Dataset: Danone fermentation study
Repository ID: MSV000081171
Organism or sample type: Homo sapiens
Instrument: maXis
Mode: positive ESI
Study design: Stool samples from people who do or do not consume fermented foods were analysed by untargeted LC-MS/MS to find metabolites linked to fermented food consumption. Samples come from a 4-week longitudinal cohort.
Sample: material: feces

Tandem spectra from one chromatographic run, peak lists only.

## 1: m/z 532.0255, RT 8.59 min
m/z (Th)     Height
80.9504      5
115.0773     5
130.0585     7
155.0730     4
158.9648     8
184.8887     6
186.1208     5
198.8713     5
226.2589     5
226.9186     7
226.9526     14
227.9526     8
347.1656     4
381.1558     4
396.2020     4
416.9764     6
421.2317     4
468.8193     6
484.8000     4
528.5118     4
530.3239     6
532.0245     100

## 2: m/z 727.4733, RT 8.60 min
m/z (Th)     Height
87.0442      3
101.0954     1
195.8021     1
200.1209     1
200.9603     1
203.1279     1
216.9245     1
244.1683     1
258.1601     1
646.9105     1
675.9669     1
698.4490     1
704.4734     3
704.9708     3
705.4633     2
706.4753     1
724.1536     1
724.9947     11
725.1531     1
725.4933     9
725.8271     1
727.4755     100

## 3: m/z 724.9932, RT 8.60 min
m/z (Th)     Height
81.0321      15
87.0439      91
157.1176     16
184.8885     24
200.1176     16
203.1289     15
229.1477     16
240.1683     19
255.1537     24
258.0387     18
258.1643     21
334.2910     17
417.2541     16
475.2853     24
674.8745     15
685.4497     38
704.4401     27
704.9669     74
721.4943     23
721.8696     19
722.4777     15
724.9902     100

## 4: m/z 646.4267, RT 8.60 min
m/z (Th)     Height
117.0939     5
184.8894     4
188.9258     4
206.1361     4
233.1789     6
293.2050     4
337.0578     6
337.1066     41
354.9799     4
361.2114     4
421.2441     4
430.2820     6
539.6912     4
623.4549     6
630.0883     5
643.4330     12
643.6146     7
643.7045     4
643.7435     5
643.9514     10
644.1521     5
646.4287     100

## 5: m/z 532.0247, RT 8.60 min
m/z (Th)     Height
87.0449      10
107.9654     7
156.1234     9
158.9621     18
184.1302     6
184.8890     9
190.9218     6
201.8612     7
218.9236     6
226.9536     27
230.9808     7
283.2604     6
320.2058     6
326.9581     6
366.2262     9
403.2925     11
514.9760     6
520.2881     9
524.0826     10
526.3989     7
530.3442     10
532.0295     100

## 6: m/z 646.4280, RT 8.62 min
m/z (Th)     Height
82.9471      2
141.9490     2
157.1186     4
175.1223     3
184.8893     4
189.1089     3
199.9843     2
202.1542     2
206.1266     3
213.1049     2
226.9549     2
233.1876     2
320.8802     3
337.1050     15
603.2939     3
605.4094     3
623.4484     3
623.9391     3
643.4296     3
643.9479     10
644.4585     6
646.4274     100

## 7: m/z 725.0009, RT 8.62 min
m/z (Th)     Height
81.0312      25
87.0427      47
99.0810      35
117.0955     36
157.1216     28
175.1346     24
203.1312     31
226.9469     32
252.8745     32
320.8633     29
524.8306     24
589.3610     27
670.7110     25
675.4555     28
681.4722     28
685.4269     31
686.4407     27
704.4567     44
721.3491     25
721.4902     45
722.4847     56
724.9929     100

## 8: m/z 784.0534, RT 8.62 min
m/z (Th)     Height
117.0924     19
184.8900     19
186.1243     17
215.1483     22
216.9232     14
226.9510     18
331.2217     17
365.1340     22
389.2418     13
447.3087     13
505.3318     38
561.3566     16
563.3777     37
621.4137     32
677.4413     13
679.4699     19
736.4942     14
763.8487     14
780.5544     16
781.5284     16
781.5745     19
784.0632     100

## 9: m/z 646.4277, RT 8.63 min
m/z (Th)     Height
85.0957      2
176.9673     2
184.9470     2
206.1388     3
226.9525     3
337.1030     14
340.7610     2
387.2477     2
421.2149     2
443.1600     2
509.0903     2
546.0349     2
594.4029     2
596.3622     2
611.3928     2
623.4313     4
623.4781     2
643.4720     3
643.6118     2
643.9471     10
644.4418     9
646.4255     100

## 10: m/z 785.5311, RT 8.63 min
m/z (Th)     Height
157.1200     3
175.1335     4
184.8883     3
186.1202     3
226.9503     5
233.1747     5
273.1920     4
302.2057     3
337.1074     5
346.7911     3
360.2397     3
365.1299     7
503.3200     3
505.3438     4
563.3702     4
737.5066     5
776.0423     3
783.0621     7
783.4785     3
783.5533     7
783.6088     5
785.5326     100

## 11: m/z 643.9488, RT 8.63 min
m/z (Th)     Height
81.0155      19
81.0323      28
90.9754      25
103.1160     20
156.8958     22
157.1265     31
184.8886     28
206.1427     29
226.9510     45
285.8183     18
376.8844     19
391.2674     21
461.9273     19
493.7791     21
565.4041     31
603.7455     21
640.4159     100
640.9092     61
641.4042     62
641.9365     43
642.4255     28
643.9527     54

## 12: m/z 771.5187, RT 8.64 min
m/z (Th)     Height
99.0811      14
117.0899     16
158.9639     25
175.1402     11
226.9505     30
243.1637     13
244.1636     30
293.2089     11
362.9213     12
389.2500     16
430.9118     19
447.3093     17
498.8923     15
505.3204     12
737.4944     12
745.1932     30
745.5342     26
745.8568     11
748.5146     24
768.7803     12
769.0350     14
771.5181     100

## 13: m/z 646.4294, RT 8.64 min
m/z (Th)     Height
115.0752     3
157.1185     2
184.8858     4
206.1382     2
226.9483     2
238.9509     2
293.1975     2
313.2089     2
337.1057     18
426.2746     2
469.4699     3
574.2056     2
611.8925     3
623.4210     3
643.3578     2
643.4424     4
643.4995     4
643.6938     2
643.9528     10
644.4341     7
644.5391     2
646.4254     100

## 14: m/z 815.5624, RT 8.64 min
m/z (Th)     Height
117.0911     7
158.9611     5
226.9446     7
353.8074     5
365.1376     8
388.8502     7
422.8380     5
430.9152     6
486.3418     5
677.8170     5
723.9070     6
727.4789     7
785.4929     7
786.0325     6
786.5402     13
786.7101     5
787.0377     11
787.5447     6
812.5178     5
813.0859     9
813.5707     9
815.5623     100

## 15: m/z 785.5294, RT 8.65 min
m/z (Th)     Height
81.0318      3
99.0694      5
115.0742     7
175.1313     5
184.8896     6
244.1685     6
273.1935     4
313.1923     5
320.8627     3
337.0960     4
360.2524     5
365.1346     11
420.8848     3
445.2622     4
588.5335     4
737.5081     4
743.3296     4
750.0174     3
783.0557     5
783.5517     10
783.5913     14
785.5316     100

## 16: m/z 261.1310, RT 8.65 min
m/z (Th)     Height
90.9765      5
132.0540     3
147.0450     6
148.0858     3
222.1621     4
246.1792     3
261.1288     100

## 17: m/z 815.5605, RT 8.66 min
m/z (Th)     Height
90.9729      2
117.0908     3
184.8943     2
186.1247     2
200.9474     2
214.1389     2
226.9517     10
244.1686     2
257.3029     2
362.9209     2
670.4931     2
699.9006     2
735.7010     2
785.5164     3
786.0248     3
786.5482     3
787.0311     2
812.5616     3
813.0923     7
813.5097     2
813.5789     6
815.5632     100

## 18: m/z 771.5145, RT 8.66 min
m/z (Th)     Height
158.9643     18
186.1273     8
226.9482     33
233.1733     10
294.8624     6
362.9209     9
566.8973     8
634.8783     10
744.8315     6
745.1235     9
745.1717     12
745.5114     33
745.8386     14
748.4921     7
748.5433     11
749.5215     7
767.5300     12
768.4828     9
768.9929     7
769.5329     11
769.5850     7
771.5154     100

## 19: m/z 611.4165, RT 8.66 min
m/z (Th)     Height
115.1090     38
147.1140     36
158.9648     46
177.1223     37
184.8865     53
185.8816     41
200.1216     43
200.9478     89
205.1871     78
244.8409     37
283.2701     42
284.8092     40
336.9282     73
337.1100     69
404.9104     69
430.9195     46
467.8177     58
472.8965     40
603.4432     37
608.9040     40
609.3420     93
609.4269     100

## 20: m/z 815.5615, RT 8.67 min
m/z (Th)     Height
117.0879     2
175.1352     2
184.8900     2
206.1481     1
215.1611     1
226.9524     1
267.1829     1
291.2171     1
318.2224     1
429.2928     1
447.2937     1
493.3286     1
545.3581     1
785.5397     1
786.0267     2
787.0560     2
811.5416     1
812.5365     1
813.0891     9
813.4557     1
813.5833     10
815.5656     100

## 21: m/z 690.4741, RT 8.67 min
m/z (Th)     Height
121.1027     4
177.1243     6
195.1059     4
216.9225     6
264.1831     7
276.8212     4
325.2146     4
409.2685     4
420.8395     4
429.2782     5
472.8976     4
488.8830     4
605.0865     4
631.4477     4
654.7665     6
686.7935     6
687.4648     5
687.5213     6
688.0032     7
688.4688     5
688.5283     4
690.4688     100

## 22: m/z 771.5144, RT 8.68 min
m/z (Th)     Height
117.0888     14
158.9603     8
184.8927     13
226.9517     29
243.1769     8
337.1040     7
362.9325     16
387.2340     11
498.8877     7
566.8963     8
611.7089     8
744.8410     16
745.1793     35
745.5158     32
745.8430     18
750.7436     9
765.1817     7
768.0260     8
769.0439     25
769.5362     13
769.5922     14
771.5167     100

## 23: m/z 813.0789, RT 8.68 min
m/z (Th)     Height
81.0308      23
158.9604     38
175.1343     32
184.8914     24
226.9527     100
252.8768     27
265.9605     42
437.8784     30
447.2945     40
487.3181     28
563.3771     40
690.6090     25
719.4766     26
764.5338     24
774.6225     34
792.0258     30
809.6069     56
810.0735     28
810.4839     32
810.6174     28
811.3438     24
811.5739     55

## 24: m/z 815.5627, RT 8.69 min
m/z (Th)     Height
101.0970     1
117.0903     2
147.0601     1
175.1312     1
186.1236     1
226.9479     2
233.1775     1
244.1705     1
273.1870     1
291.2093     1
331.7334     1
505.3347     1
516.3448     1
697.8911     1
748.5081     1
786.5181     1
787.0217     1
804.5774     1
812.5585     2
813.0848     11
813.5853     9
815.5634     100

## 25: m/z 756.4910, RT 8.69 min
m/z (Th)     Height
87.0451      4
226.1145     2
226.9535     7
258.1715     2
267.1695     2
337.1042     13
338.1058     7
441.2984     3
515.3280     4
704.4678     2
704.9715     4
710.9800     3
727.4680     3
733.4888     5
733.9987     6
734.5320     3
735.0113     2
753.0186     3
754.0137     7
754.5115     5
754.5454     7
756.4958     100

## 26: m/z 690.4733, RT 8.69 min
m/z (Th)     Height
115.0758     5
157.1217     4
158.9697     6
177.1124     2
184.8860     3
200.1254     2
206.1432     6
216.9215     6
226.9532     4
233.1728     4
284.8111     5
352.7990     4
414.7670     3
489.7846     2
522.8690     2
655.4288     3
679.4865     2
686.7549     4
687.1352     5
687.9815     5
688.5017     4
690.4704     100

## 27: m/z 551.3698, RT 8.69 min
m/z (Th)     Height
80.9457      3
101.0984     3
117.0891     8
128.9520     4
150.1305     3
159.1414     4
162.9329     3
217.9430     3
261.2714     3
293.1703     5
296.3457     3
298.3450     3
299.3513     5
325.2051     3
355.2247     3
438.8022     3
458.2415     3
481.9177     6
509.0253     3
528.2841     3
530.8480     4
551.3730     100

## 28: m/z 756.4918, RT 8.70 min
m/z (Th)     Height
87.0437      8
145.0871     1
197.1160     1
203.1277     3
226.9430     2
229.1418     2
337.1026     11
338.1124     2
415.2369     1
480.8854     1
663.0737     1
704.9841     2
705.4716     2
733.4835     3
733.9875     4
734.4814     2
753.4832     1
754.0193     10
754.1880     2
754.5161     13
754.9662     2
756.4948     100

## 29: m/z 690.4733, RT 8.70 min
m/z (Th)     Height
80.9493      2
99.0802      4
157.1235     4
184.8887     4
200.9501     2
215.1659     3
216.9220     2
226.9521     6
264.1891     2
337.1027     3
352.7980     2
352.8954     2
381.2722     2
621.4250     2
679.4737     3
686.8273     2
687.4537     2
687.5446     2
687.9952     5
688.5023     2
688.5314     3
690.4728     100

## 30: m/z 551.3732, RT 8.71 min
m/z (Th)     Height
81.0328      5
103.0704     6
157.1057     7
170.0893     4
182.1302     4
185.8668     5
186.1302     4
244.8436     6
298.3538     11
351.2354     4
380.9021     4
396.8848     4
401.0724     4
411.1576     4
462.7239     5
481.2271     4
496.8371     4
510.7513     4
524.7716     5
537.2352     4
551.3754     100

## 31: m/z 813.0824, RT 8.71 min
m/z (Th)     Height
117.0904     11
159.1409     11
175.1319     14
184.8869     14
226.9567     14
233.1802     10
247.8360     11
273.1978     12
302.1781     10
331.2292     15
371.2507     10
389.2411     11
445.2769     18
447.2887     14
505.3235     15
525.8401     10
679.4614     20
727.4836     13
809.5435     15
811.0977     10
811.5220     10
813.0872     100

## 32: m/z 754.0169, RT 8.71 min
m/z (Th)     Height
87.0450      56
115.0714     17
200.1189     15
203.1244     15
216.9252     16
226.9531     39
247.8497     22
258.1445     15
271.1475     13
337.1060     99
338.1117     26
344.7696     14
704.4576     13
704.9543     14
705.4711     13
733.4841     73
733.9937     32
734.5178     13
749.9451     16
750.5093     20
752.0258     14
754.0145     100

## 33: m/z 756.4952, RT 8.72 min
m/z (Th)     Height
81.0300      1
87.0437      3
203.1293     2
229.1436     1
316.2123     1
337.1016     4
338.1071     1
420.8802     1
704.4614     1
720.8696     1
733.4884     2
733.9852     2
734.4983     1
735.0018     1
753.2767     1
753.9264     1
754.0179     17
754.1743     2
754.5185     10
754.6014     1
754.8437     1
756.4948     100

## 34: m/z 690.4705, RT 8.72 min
m/z (Th)     Height
99.0818      2
117.0945     3
157.1188     3
218.9165     2
226.9520     6
235.1618     3
264.1820     3
273.2108     2
293.2002     2
336.7296     3
352.7898     3
404.3785     2
456.8414     2
556.7648     3
620.3149     2
669.9553     3
674.2954     3
687.4959     2
688.0012     5
688.5036     5
688.5510     2
690.4729     100

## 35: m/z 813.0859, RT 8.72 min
m/z (Th)     Height
81.0319      12
117.0900     29
175.1345     12
186.1251     22
215.1470     16
233.1778     11
244.1515     11
273.1810     12
302.2096     20
331.2114     11
365.1301     12
429.2816     11
447.2799     20
505.3428     19
622.4022     12
679.4564     15
719.4825     10
795.5482     17
804.5711     19
805.5790     12
809.5446     11
813.0814     100

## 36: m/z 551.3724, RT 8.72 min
m/z (Th)     Height
142.9454     4
186.1249     3
216.9261     5
229.1385     2
242.8495     2
295.2397     3
296.2596     2
298.3486     4
300.3068     2
354.8985     3
367.9942     3
371.2401     2
387.2383     2
445.1836     3
467.7124     3
480.3433     2
486.3738     2
496.8488     2
522.1346     3
546.4651     2
549.3323     2
551.3702     100

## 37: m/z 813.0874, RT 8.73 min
m/z (Th)     Height
99.0808      7
101.0935     9
117.0890     18
175.1330     10
186.1249     9
226.9518     15
233.1724     8
389.2556     8
447.2939     24
505.3325     23
561.3693     8
563.3821     15
619.4023     10
621.4119     10
679.4604     15
680.4627     8
737.5052     11
795.5332     9
796.5508     8
804.5605     12
809.5543     13
813.0858     100

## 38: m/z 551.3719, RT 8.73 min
m/z (Th)     Height
88.0769      3
150.1302     3
244.1684     2
267.1775     2
273.1923     2
273.6971     2
298.3478     6
313.2080     2
376.8071     2
456.3190     2
456.7081     3
509.3068     2
546.1365     2
546.5687     2
546.9222     2
548.9677     3
549.3138     2
549.5660     2
551.3713     100

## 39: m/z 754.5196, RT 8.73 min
m/z (Th)     Height
81.0306      12
87.0443      74
203.1274     16
226.9477     18
287.1882     18
337.1099     28
338.1094     23
341.1937     12
475.2986     16
533.3298     17
682.4629     12
704.4642     16
707.4514     12
733.4854     82
733.9926     80
734.5020     22
751.4242     12
751.5087     29
751.5495     22
752.0396     18
752.5867     15
754.5173     100

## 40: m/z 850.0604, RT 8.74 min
m/z (Th)     Height
184.8862     4
200.9517     8
226.9504     8
805.4985     5
811.5261     5
815.0587     8
815.5644     100
815.6390     6
816.0640     79
816.5678     43
817.0583     5
817.5778     5

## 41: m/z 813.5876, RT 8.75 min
m/z (Th)     Height
117.0916     25
175.1314     16
226.9551     13
233.1756     11
244.1693     13
273.1827     10
302.2100     9
329.1977     9
360.2484     12
389.2540     12
447.2983     10
505.3416     15
561.3651     11
563.3839     9
619.4021     8
621.4178     13
679.4609     13
737.4986     8
804.5695     19
810.5268     8
812.0739     15
813.5840     100

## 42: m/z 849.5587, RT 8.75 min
m/z (Th)     Height
184.8899     9
226.9529     17
667.6514     4
814.5519     18
815.0632     7
815.5654     100
816.0641     74
816.5678     49
817.0646     23
817.5696     10
846.0524     5

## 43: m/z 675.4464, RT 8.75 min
m/z (Th)     Height
99.0827      3
107.9676     4
184.8878     7
216.9271     5
226.1196     5
226.9559     7
235.1598     4
301.9774     5
337.1064     32
357.2789     4
365.1385     44
609.2769     4
631.4007     6
640.4114     5
653.4374     4
654.3911     5
656.0496     4
672.9695     6
673.3264     5
673.4618     11
673.5163     11
675.4504     100

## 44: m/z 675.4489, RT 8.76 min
m/z (Th)     Height
99.0798      6
184.8878     12
200.9524     4
206.1355     4
226.9532     11
323.7488     5
337.1100     18
347.0439     4
365.1304     21
582.8052     4
599.5629     5
604.3541     4
631.4222     4
652.4469     5
652.9517     7
661.4553     5
671.4997     4
672.5275     4
673.3954     5
673.4426     6
673.5154     9
675.4494     100

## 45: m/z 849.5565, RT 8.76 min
m/z (Th)     Height
158.9614     5
184.8918     6
226.9485     12
320.8589     5
438.8038     7
684.7856     5
814.5724     7
815.0301     6
815.4152     5
815.5635     100
816.0665     78
816.5638     36
817.0615     27
817.5846     6
822.5739     5
842.2346     4
845.6130     4
847.3676     5

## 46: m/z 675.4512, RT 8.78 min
m/z (Th)     Height
81.0332      4
99.0808      3
184.8874     4
206.1373     2
216.9246     2
226.9492     2
293.1863     2
337.0995     9
338.1093     2
353.2326     2
357.2921     2
362.9181     2
365.1331     15
411.3741     2
526.7597     2
641.4155     4
672.4373     2
672.9691     8
673.4061     2
673.4611     5
673.5108     4
675.4490     100

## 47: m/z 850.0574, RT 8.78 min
m/z (Th)     Height
184.8895     4
226.9518     8
346.7959     4
814.5477     8
815.0626     12
815.5594     100
815.7298     4
816.0627     81
816.1918     5
816.5690     43
817.0687     12
817.6421     5

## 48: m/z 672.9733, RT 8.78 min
m/z (Th)     Height
117.0907     20
158.1234     21
186.9065     19
253.8819     21
269.0081     18
446.1140     18
489.3447     22
576.5186     25
637.0402     19
652.4120     29
652.9518     25
653.9464     17
669.0084     17
669.4307     100
669.9352     75
670.3506     18
670.4233     34
670.4700     59
670.9570     49
671.3874     22
671.4514     35
672.9755     68

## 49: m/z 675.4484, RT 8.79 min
m/z (Th)     Height
81.0391      2
200.9500     2
206.1355     4
226.9517     3
233.2072     2
235.1640     2
252.8727     2
301.8647     1
337.1026     4
365.1372     12
378.4168     1
540.9617     1
565.3239     1
631.4036     2
652.4597     2
671.9492     3
672.1204     1
672.4526     2
672.8898     2
672.9662     8
673.4613     6
675.4479     100

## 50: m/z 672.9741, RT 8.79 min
m/z (Th)     Height
90.9775      10
99.0819      12
117.0855     10
158.9624     10
184.8895     19
186.1190     10
206.1385     13
223.0794     10
226.9515     24
357.1795     10
409.2710     12
458.4340     10
530.0205     12
631.8981     12
652.4318     11
652.9464     15
657.0803     12
669.4330     100
669.7544     10
669.9312     46
670.4428     45
670.7247     13

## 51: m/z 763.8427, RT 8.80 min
m/z (Th)     Height
81.0307      59
184.8875     25
226.9527     59
236.1509     22
252.8705     32
254.8703     26
337.1024     56
352.7982     27
430.9187     31
467.9680     24
488.7853     28
505.2907     24
597.8849     24
733.2016     37
742.7675     36
744.6699     24
744.8509     79
750.5088     24
760.5081     43
761.5836     26
762.2693     24
763.8485     100

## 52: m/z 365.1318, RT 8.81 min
m/z (Th)     Height
90.9539      2
90.9761      8
101.0708     1
129.9852     1
158.9653     5
164.9282     1
176.9642     1
184.8898     3
196.8624     1
226.8701     1
226.9496     13
230.9843     1
243.0971     4
270.8802     1
281.1486     1
320.0875     1
320.8710     3
321.1397     1
340.9745     1
362.2399     1
363.2484     8
365.1351     100

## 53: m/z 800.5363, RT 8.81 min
m/z (Th)     Height
81.0306      8
158.9614     7
184.8896     23
226.9487     18
244.1674     14
273.1833     8
302.2122     7
316.2051     7
320.8588     7
362.9308     7
365.1399     10
563.3876     7
621.4190     11
737.5175     8
745.1727     12
777.5483     7
795.5425     9
797.5237     7
798.0502     7
798.0741     8
798.7802     7
800.5408     100

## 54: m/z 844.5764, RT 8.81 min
m/z (Th)     Height
98.0777      7
184.8867     7
200.9490     9
206.9229     7
226.9503     17
286.8104     7
362.9323     7
365.1325     13
366.1303     7
757.0000     18
814.5590     9
815.0532     13
815.5616     56
816.0566     17
816.5592     8
822.2342     8
822.8749     7
841.5569     15
841.9026     11
842.0887     7
842.5815     13
844.5850     100

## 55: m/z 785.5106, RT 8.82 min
m/z (Th)     Height
87.0445      6
184.8889     6
203.1273     4
216.9184     4
226.9496     8
337.1076     4
362.9326     4
365.1371     5
366.1514     4
515.8895     4
705.4395     4
762.5087     4
763.8425     4
764.1767     9
764.8918     4
765.0455     4
765.1830     4
782.7297     4
783.0474     12
783.5309     13
783.5892     5
785.5129     100

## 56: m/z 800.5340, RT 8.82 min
m/z (Th)     Height
115.0733     8
157.1258     11
184.8855     11
226.9520     39
233.1736     13
252.8763     13
253.9126     8
331.2093     8
430.9139     17
447.2929     12
505.8521     9
563.3703     13
634.8607     8
679.4830     13
747.5064     10
776.5475     10
778.0425     11
793.5674     8
796.5418     9
797.5572     10
798.0496     11
800.5389     100

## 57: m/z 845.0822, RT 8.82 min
m/z (Th)     Height
129.9869     7
216.9215     6
226.9505     18
365.1364     20
366.1301     15
815.0418     6
815.5588     45
816.0588     46
816.5701     11
817.0807     9
820.5526     6
841.2060     9
841.2516     7
841.5649     17
841.6310     10
841.9053     20
842.2114     7
842.2656     14
842.5952     8
843.0811     7
843.5684     23
845.0803     100

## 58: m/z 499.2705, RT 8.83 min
m/z (Th)     Height
90.9743      9
158.9610     29
184.8906     37
185.8952     16
226.7825     9
226.9513     100
252.8707     9
284.8184     15
294.9422     18
302.8264     8
320.8611     24
362.9246     33
388.8551     12
399.2587     9
430.9199     16
455.3160     8
457.3328     8
496.2983     8
496.5753     9
497.2981     8
497.3802     19
499.2752     22

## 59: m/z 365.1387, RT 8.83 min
m/z (Th)     Height
90.9769      5
91.9818      1
118.8786     1
158.9618     3
158.9809     1
161.0067     1
184.8888     6
204.0579     2
214.8696     1
226.9522     11
227.9596     1
230.9885     1
231.8883     1
243.1018     1
250.8711     1
252.8746     1
320.8702     2
363.1993     1
363.2429     6
363.2917     1
363.3302     1
365.1342     100

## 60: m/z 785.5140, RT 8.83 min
m/z (Th)     Height
87.0450      5
203.1237     2
214.1202     1
226.9565     3
478.8559     1
592.4052     1
650.7719     1
705.8393     1
733.4752     2
733.9881     2
756.5031     2
762.5147     5
763.0206     4
763.5410     2
763.8367     2
764.1804     4
764.5186     2
783.0355     11
783.1962     4
783.5295     10
783.6010     2
785.5162     100
